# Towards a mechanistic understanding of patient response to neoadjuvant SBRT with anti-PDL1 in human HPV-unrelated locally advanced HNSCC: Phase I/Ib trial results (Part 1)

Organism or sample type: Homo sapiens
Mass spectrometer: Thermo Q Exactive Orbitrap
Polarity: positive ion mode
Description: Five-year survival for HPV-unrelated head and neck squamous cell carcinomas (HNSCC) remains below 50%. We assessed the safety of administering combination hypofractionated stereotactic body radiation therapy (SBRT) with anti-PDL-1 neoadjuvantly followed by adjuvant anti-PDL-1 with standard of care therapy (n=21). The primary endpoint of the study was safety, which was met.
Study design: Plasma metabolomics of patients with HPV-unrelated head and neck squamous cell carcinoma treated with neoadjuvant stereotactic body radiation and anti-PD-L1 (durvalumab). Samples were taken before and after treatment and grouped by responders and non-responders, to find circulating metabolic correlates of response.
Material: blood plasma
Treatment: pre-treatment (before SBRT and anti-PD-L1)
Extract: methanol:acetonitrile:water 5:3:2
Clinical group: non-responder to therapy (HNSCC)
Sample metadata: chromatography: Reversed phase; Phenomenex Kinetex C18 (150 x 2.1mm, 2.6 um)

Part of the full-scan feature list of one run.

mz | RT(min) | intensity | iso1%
71.030 | 1.29 | 2.1e4 | -
100.012 | 1.30 | 3.3e4 | -
227.022 | 1.30 | 2.6e4 | -
359.028 | 1.30 | 2.3e4 | -
196.097 | 1.30 | 2.1e4 | -
167.084 | 1.30 | 1.9e4 | -
141.983 | 1.31 | 3.4e4 | -
125.038 | 1.31 | 3.1e4 | -
142.123 | 1.31 | 2.5e4 | -
121.040 | 1.31 | 2.5e4 | -
128.951 | 1.32 | 1.4e5 | -
159.969 | 1.32 | 1.0e5 | -
169.977 | 1.32 | 6.5e4 | -
114.972 | 1.32 | 6.3e4 | -
102.971 | 1.32 | 5.9e4 | -
130.967 | 1.32 | 5.6e4 | -
120.981 | 1.32 | 4.0e4 | -
130.159 | 1.32 | 2.7e4 | -
197.117 | 1.32 | 2.5e4 | -
129.074 | 1.32 | 2.4e4 | -
406.138 | 1.32 | 2.3e4 | -
230.982 | 1.32 | 2.3e4 | -
82.015 | 1.32 | 2.1e4 | -
145.040 | 1.32 | 2.1e4 | -
73.029 | 1.32 | 2.4e4 | -
83.038 | 1.33 | 3.7e4 | -
117.960 | 1.33 | 2.2e4 | -
159.102 | 1.33 | 2.1e4 | -
225.185 | 1.33 | 2.5e4 | -
171.076 | 1.33 | 2.1e4 | -
110.522 | 1.33 | 2.1e4 | -
389.973 | 1.34 | 3.1e4 | -
125.024 | 1.34 | 2.5e4 | -
159.065 | 1.34 | 2.3e4 | -
181.026 | 1.34 | 2.3e4 | -
155.975 | 1.34 | 2.0e4 | -
129.055 | 1.35 | 1.3e5 | -
69.071 | 1.35 | 2.5e4 | -
193.122 | 1.35 | 2.2e4 | -
88.024 | 1.36 | 2.2e5 | -
82.538 | 1.36 | 2.4e5 | -
132.004 | 1.36 | 2.3e4 | -
115.029 | 1.36 | 2.2e4 | -
79.019 | 1.37 | 2.5e5 | -
103.087 | 1.37 | 2.9e4 | -
169.097 | 1.37 | 2.7e4 | -
130.077 | 1.37 | 2.5e4 | -
125.003 | 1.37 | 2.4e4 | -
411.093 | 1.37 | 2.4e4 | -
125.038 | 1.37 | 2.2e4 | -
148.097 | 1.37 | 2.1e4 | -
211.133 | 1.37 | 2.0e4 | -
100.033 | 1.38 | 3.5e4 | -
263.149 | 1.38 | 2.3e4 | -
109.522 | 1.38 | 2.7e4 | -
178.086 | 1.39 | 2.7e4 | -
147.065 | 1.40 | 3.3e4 | -
137.071 | 1.40 | 2.2e4 | -
98.014 | 1.40 | 2.2e4 | -
112.967 | 1.41 | 2.1e4 | -
179.107 | 1.42 | 2.8e4 | -
357.066 | 1.42 | 2.8e4 | -
172.169 | 1.42 | 2.7e4 | -
539.146 | 1.42 | 2.6e4 | -
283.263 | 1.43 | 1.1e5 | -
163.112 | 1.43 | 2.2e4 | -
253.216 | 1.43 | 2.5e4 | -
139.982 | 1.44 | 1.2e5 | -
186.956 | 1.44 | 1.1e5 | -
148.977 | 1.44 | 7.2e4 | -
162.998 | 1.44 | 2.4e4 | -
241.179 | 1.44 | 2.4e4 | -
182.058 | 1.44 | 2.3e4 | -
125.024 | 1.44 | 2.2e4 | -
121.040 | 1.45 | 2.4e4 | -
165.091 | 1.45 | 2.2e4 | -
85.085 | 1.45 | 2.0e4 | -
107.086 | 1.45 | 2.7e4 | -
201.148 | 1.46 | 3.0e4 | -
217.105 | 1.46 | 2.7e4 | -
73.029 | 1.46 | 2.5e4 | -
359.028 | 1.47 | 2.8e4 | -
112.062 | 1.47 | 2.3e4 | -
263.087 | 1.48 | 1.4e5 | -
171.993 | 1.48 | 1.1e5 | -
180.086 | 1.48 | 2.7e4 | -
188.092 | 1.48 | 2.6e4 | -
595.135 | 1.48 | 2.5e4 | -
197.117 | 1.48 | 2.5e4 | -
100.510 | 1.48 | 2.4e4 | -
227.022 | 1.48 | 2.4e4 | -
129.091 | 1.48 | 2.2e4 | -
281.247 | 1.48 | 2.1e4 | -
221.051 | 1.49 | 1.0e5 | -
168.055 | 1.49 | 3.0e4 | -
164.070 | 1.49 | 2.4e4 | -
171.076 | 1.49 | 2.3e4 | -
186.131 | 1.49 | 4.3e4 | -
289.006 | 1.49 | 2.6e4 | -
658.224 | 1.49 | 2.5e4 | -
244.014 | 1.50 | 1.1e5 | -
200.072 | 1.50 | 6.6e4 | -
220.118 | 1.50 | 3.8e4 | -
297.019 | 1.50 | 3.4e4 | -
153.055 | 1.50 | 2.9e4 | -
150.055 | 1.50 | 2.0e4 | -
269.247 | 1.52 | 2.6e4 | -
109.065 | 1.52 | 2.4e4 | -
323.980 | 1.54 | 1.0e5 | -
215.043 | 1.54 | 5.4e4 | -
216.048 | 1.54 | 4.1e4 | -
285.040 | 1.54 | 4.0e4 | -
612.162 | 1.54 | 3.5e4 | -
325.977 | 1.54 | 3.3e4 | -
125.043 | 1.54 | 3.1e4 | -
162.007 | 1.54 | 3.1e4 | -
174.127 | 1.54 | 3.0e4 | -
286.008 | 1.54 | 2.9e4 | -
113.108 | 1.54 | 2.5e4 | -
169.035 | 1.54 | 2.4e4 | -
69.071 | 1.54 | 2.3e4 | -
261.039 | 1.54 | 5.2e4 | -
309.985 | 1.54 | 4.0e4 | -
217.105 | 1.54 | 3.2e4 | -
137.071 | 1.54 | 2.9e4 | -
297.242 | 1.54 | 2.9e4 | -
165.091 | 1.54 | 2.5e4 | -
141.064 | 1.55 | 4.0e4 | -
544.071 | 1.55 | 3.0e4 | -
210.061 | 1.55 | 2.9e4 | -
276.004 | 1.55 | 2.7e4 | -
156.042 | 1.55 | 7.4e4 | -
69.034 | 1.55 | 3.9e4 | -
75.101 | 1.55 | 3.3e4 | -
233.138 | 1.55 | 3.3e4 | -
141.102 | 1.55 | 3.0e4 | -
200.128 | 1.55 | 2.6e4 | -
76.076 | 1.55 | 2.3e4 | -
80.026 | 1.56 | 2.6e4 | -
539.146 | 1.56 | 2.6e4 | -
434.169 | 1.57 | 1.9e5 | 29
367.991 | 1.57 | 1.7e5 | -
332.119 | 1.57 | 5.9e4 | -
406.138 | 1.57 | 4.9e4 | -
164.067 | 1.57 | 3.5e4 | -
171.076 | 1.57 | 3.5e4 | -
138.066 | 1.57 | 3.4e4 | -
107.071 | 1.57 | 3.3e4 | -
256.060 | 1.57 | 3.2e4 | -
201.148 | 1.57 | 2.7e4 | -
85.085 | 1.57 | 2.4e4 | -
187.000 | 1.57 | 3.8e4 | -
89.072 | 1.57 | 2.9e4 | -
117.074 | 1.57 | 2.9e4 | -
85.048 | 1.57 | 2.8e4 | -
176.030 | 1.57 | 2.4e4 | -
116.002 | 1.58 | 4.3e4 | -
100.033 | 1.58 | 2.8e4 | -
305.178 | 1.58 | 2.5e4 | -
522.089 | 1.59 | 2.2e5 | -
178.084 | 1.59 | 1.7e5 | -
436.166 | 1.59 | 3.4e4 | -
179.107 | 1.59 | 3.1e4 | -
237.221 | 1.59 | 2.8e4 | -
306.014 | 1.60 | 4.9e4 | -
305.030 | 1.60 | 3.5e4 | -
198.992 | 1.60 | 3.3e4 | -
258.078 | 1.60 | 3.2e4 | -
172.206 | 1.60 | 3.1e4 | -
253.216 | 1.60 | 3.0e4 | -
181.988 | 1.60 | 2.8e4 | -
464.084 | 1.61 | 7.6e4 | -
351.012 | 1.61 | 3.7e4 | -
128.082 | 1.61 | 2.3e4 | -
94.547 | 1.62 | 6.4e4 | -
97.029 | 1.63 | 6.2e4 | -
131.061 | 1.64 | 1.4e5 | -
152.107 | 1.64 | 1.1e5 | -
135.080 | 1.64 | 1.1e5 | -
81.034 | 1.64 | 7.3e4 | -
185.056 | 1.64 | 3.2e4 | -
99.045 | 1.64 | 2.6e5 | -
181.122 | 1.64 | 5.3e4 | -
523.093 | 1.64 | 4.8e4 | -
195.138 | 1.64 | 3.9e4 | -
137.107 | 1.65 | 7.2e4 | -
121.040 | 1.65 | 7.1e4 | -
354.012 | 1.65 | 4.6e4 | -
95.050 | 1.65 | 4.5e4 | -
101.060 | 1.65 | 2.1e5 | -
224.063 | 1.65 | 2.0e5 | -
123.092 | 1.65 | 1.8e5 | -
299.061 | 1.65 | 1.7e5 | -
536.165 | 1.65 | 1.4e5 | -
299.079 | 1.65 | 1.1e5 | -
111.081 | 1.65 | 1.0e5 | -
462.146 | 1.65 | 9.1e4 | -
268.978 | 1.65 | 6.1e4 | -
153.127 | 1.65 | 5.3e4 | -
199.169 | 1.65 | 5.1e4 | -
